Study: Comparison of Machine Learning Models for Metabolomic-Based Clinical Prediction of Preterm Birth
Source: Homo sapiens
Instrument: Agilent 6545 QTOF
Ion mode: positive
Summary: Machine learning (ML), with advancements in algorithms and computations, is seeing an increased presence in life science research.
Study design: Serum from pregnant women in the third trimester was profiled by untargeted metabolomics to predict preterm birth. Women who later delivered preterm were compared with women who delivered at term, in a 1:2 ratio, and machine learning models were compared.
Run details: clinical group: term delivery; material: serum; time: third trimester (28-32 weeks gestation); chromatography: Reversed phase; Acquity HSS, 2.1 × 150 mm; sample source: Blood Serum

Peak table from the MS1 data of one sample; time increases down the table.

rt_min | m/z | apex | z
9.70 | 275.161 | 5.4e2 | -
9.71 | 140.068 | 2.6e3 | -
9.71 | 575.885 | 6.5e2 | -
9.71 | 303.646 | 5.3e2 | -
9.71 | 200.201 | 8.9e2 | -
9.72 | 590.320 | 1.5e3 | 1
9.72 | 287.632 | 8.4e2 | 2
9.72 | 271.658 | 6.6e2 | -
9.72 | 627.298 | 2.7e3 | 1
9.72 | 610.307 | 2.3e3 | 1
9.72 | 288.633 | 2.3e3 | 2
9.72 | 568.337 | 2.1e3 | 1
9.72 | 604.290 | 1.2e3 | -
9.72 | 289.631 | 1.1e3 | 2
9.72 | 621.280 | 9.7e2 | 1
9.72 | 548.298 | 6.0e2 | 2
9.72 | 619.255 | 5.6e2 | -
9.72 | 550.303 | 4.8e2 | -
9.73 | 287.130 | 1.0e3 | 1
9.73 | 801.985 | 6.5e2 | 2
9.73 | 812.540 | 5.6e2 | -
9.74 | 551.311 | 1.0e3 | 2
9.74 | 347.181 | 7.2e2 | -
9.74 | 558.292 | 4.9e2 | -
9.74 | 305.136 | 4.7e2 | -
9.74 | 414.785 | 7.8e2 | -
9.74 | 299.218 | 5.8e2 | -
9.74 | 300.633 | 5.7e2 | -
9.75 | 453.244 | 2.7e3 | 1
9.75 | 811.537 | 1.5e3 | -
9.76 | 292.148 | 1.2e3 | -
9.77 | 556.851 | 1.8e3 | 2
9.77 | 579.365 | 5.7e2 | -
9.77 | 406.272 | 4.7e2 | -
9.78 | 291.192 | 9.2e2 | -
9.78 | 314.341 | 4.7e2 | -
9.78 | 556.349 | 3.3e3 | -
9.78 | 471.287 | 5.5e2 | -
9.79 | 255.175 | 7.8e2 | -
9.79 | 219.195 | 7.2e2 | -
9.79 | 339.191 | 6.7e2 | -
9.79 | 273.109 | 3.0e3 | 1
9.79 | 411.271 | 2.1e3 | 1
9.79 | 307.166 | 1.3e3 | 1
9.79 | 327.214 | 6.6e2 | -
9.79 | 695.435 | 6.3e2 | -
9.79 | 325.176 | 5.1e2 | -
9.79 | 554.373 | 5.0e2 | -
9.80 | 523.345 | 7.8e2 | 2
9.80 | 454.291 | 5.7e2 | -
9.82 | 417.765 | 1.5e3 | -
9.82 | 535.339 | 8.3e2 | -
9.82 | 352.197 | 5.1e2 | -
9.83 | 767.511 | 2.4e3 | -
9.83 | 553.871 | 7.8e2 | -
9.84 | 202.591 | 6.1e2 | -
9.84 | 279.195 | 1.7e3 | -
9.84 | 531.858 | 1.1e3 | -
9.84 | 391.163 | 9.7e2 | -
9.85 | 485.963 | 5.7e2 | -
9.85 | 737.500 | 1.7e3 | 1
9.85 | 673.422 | 9.0e2 | -
9.86 | 263.198 | 8.8e2 | -
9.86 | 768.514 | 7.4e2 | -
9.87 | 534.838 | 2.2e3 | -
9.88 | 545.357 | 4.7e2 | -
9.89 | 456.612 | 6.3e2 | -
9.89 | 532.360 | 6.2e2 | -
9.90 | 339.213 | 2.0e3 | 1
9.90 | 518.321 | 2.9e3 | 1
9.90 | 549.336 | 5.0e2 | -
9.91 | 267.647 | 2.7e3 | 2
9.91 | 509.846 | 1.3e3 | 2
9.91 | 373.237 | 7.3e2 | 2
9.91 | 673.924 | 6.4e2 | -
9.93 | 317.208 | 5.1e2 | -
9.93 | 534.661 | 4.7e2 | -
9.94 | 513.326 | 8.1e2 | -
9.94 | 651.409 | 1.3e3 | 1
9.94 | 724.488 | 1.3e3 | -
9.94 | 501.332 | 7.5e2 | -
9.95 | 315.195 | 1.7e3 | 1
9.95 | 197.593 | 1.1e3 | 2
9.95 | 337.176 | 6.0e2 | -
9.95 | 127.072 | 5.0e2 | -
9.95 | 648.932 | 4.8e2 | -
9.95 | 332.137 | 1.1e3 | -
9.95 | 218.105 | 1.1e3 | -
9.95 | 177.080 | 8.9e2 | -
9.95 | 452.123 | 4.9e2 | -
9.96 | 274.180 | 2.3e3 | 1
9.96 | 349.168 | 1.5e3 | 2
9.96 | 400.125 | 1.3e3 | -
9.96 | 368.218 | 9.8e2 | -
9.96 | 435.135 | 6.7e2 | -
9.96 | 350.167 | 5.8e2 | -
9.96 | 236.095 | 5.0e2 | -
9.97 | 651.911 | 1.1e3 | -
9.97 | 421.745 | 7.2e2 | 2
9.97 | 221.117 | 5.8e2 | -
